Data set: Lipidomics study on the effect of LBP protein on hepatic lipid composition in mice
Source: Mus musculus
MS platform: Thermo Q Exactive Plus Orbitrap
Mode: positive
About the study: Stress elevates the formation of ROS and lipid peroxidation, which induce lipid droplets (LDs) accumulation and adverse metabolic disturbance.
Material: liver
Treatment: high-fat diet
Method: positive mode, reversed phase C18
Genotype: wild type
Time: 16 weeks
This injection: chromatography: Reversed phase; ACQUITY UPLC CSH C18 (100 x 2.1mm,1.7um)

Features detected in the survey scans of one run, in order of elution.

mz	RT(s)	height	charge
936.527	572	1.5e5	-
362.291	572	1.3e5	-
239.150	572	9.2e4	-
858.591	572	7.8e4	-
223.134	572	7.0e4	-
211.097	572	5.8e4	-
864.528	574	2.6e5	-
868.542	574	2.5e5	-
891.546	574	2.0e5	1
942.545	574	2.0e5	1
788.555	574	1.9e5	-
411.771	574	1.7e5	-
884.513	574	1.6e5	-
257.139	574	9.5e4	-
857.759	574	8.7e4	-
281.176	574	8.6e4	-
661.483	574	8.0e4	-
213.186	574	7.7e4	-
254.221	574	6.9e4	-
300.218	574	6.6e4	-
872.555	574	6.5e4	-
283.284	574	5.9e4	-
770.513	575	2.5e5	-
822.461	575	1.8e5	-
575.506	575	1.7e5	-
551.506	575	1.0e5	-
446.350	575	9.0e4	-
329.270	575	8.2e4	-
273.134	575	7.6e4	-
550.220	575	7.3e4	-
290.270	575	6.5e4	-
215.093	575	5.9e4	-
856.586	576	3.4e5	1
918.611	576	3.0e5	1
641.554	576	1.9e5	1
923.566	576	1.9e5	-
258.099	576	9.5e4	-
600.472	576	5.4e4	-
778.542	578	4.5e5	1
1454.877	578	2.1e5	1
1476.863	578	1.7e5	-
901.581	578	1.5e5	-
275.202	578	1.3e5	-
900.573	578	1.3e5	-
760.917	578	1.2e5	-
438.381	578	1.1e5	-
502.377	578	8.1e4	-
321.243	578	5.3e4	-
818.571	579	6.7e5	1
1450.846	579	5.5e5	1
1428.864	581	6.9e5	1
838.563	581	6.6e5	1
786.506	581	6.6e5	1
774.548	581	2.8e5	-
747.909	581	2.7e5	2
822.605	581	2.2e5	1
1445.890	581	1.8e5	-
854.493	581	1.8e5	-
860.546	581	1.6e5	1
848.477	581	1.1e5	-
601.523	581	1.1e5	-
441.300	581	1.1e5	-
236.169	581	6.7e4	-
854.733	581	6.1e4	-
814.563	582	6.2e5	1
882.527	582	6.3e4	-
246.244	582	5.9e4	-
500.397	582	5.8e4	-
235.134	582	5.1e4	-
480.553	583	5.6e5	1
711.500	583	2.8e5	1
706.545	583	1.7e5	-
727.474	583	1.1e5	-
546.489	583	8.9e4	-
277.911	583	6.2e4	-
424.899	585	1.2e5	-
362.928	585	5.4e4	-
490.376	585	5.3e4	-
790.577	586	1.3e5	-
278.895	586	7.2e4	-
434.855	586	4.9e4	-
874.790	588	6.8e5	1
900.805	588	1.9e5	-
742.579	588	1.2e5	-
356.911	588	1.1e5	-
372.884	588	5.9e4	-
414.272	588	5.8e4	-
513.845	588	5.2e4	-
345.899	588	4.9e4	-
1477.865	589	8.9e4	-
826.564	589	8.9e4	1
872.478	589	5.9e4	-
788.523	590	7.8e5	1
932.626	590	4.7e5	1
810.509	590	3.1e5	1
274.275	590	2.7e5	-
655.570	590	2.0e5	-
937.583	590	1.7e5	-
878.494	590	1.0e5	-
519.441	590	8.1e4	-
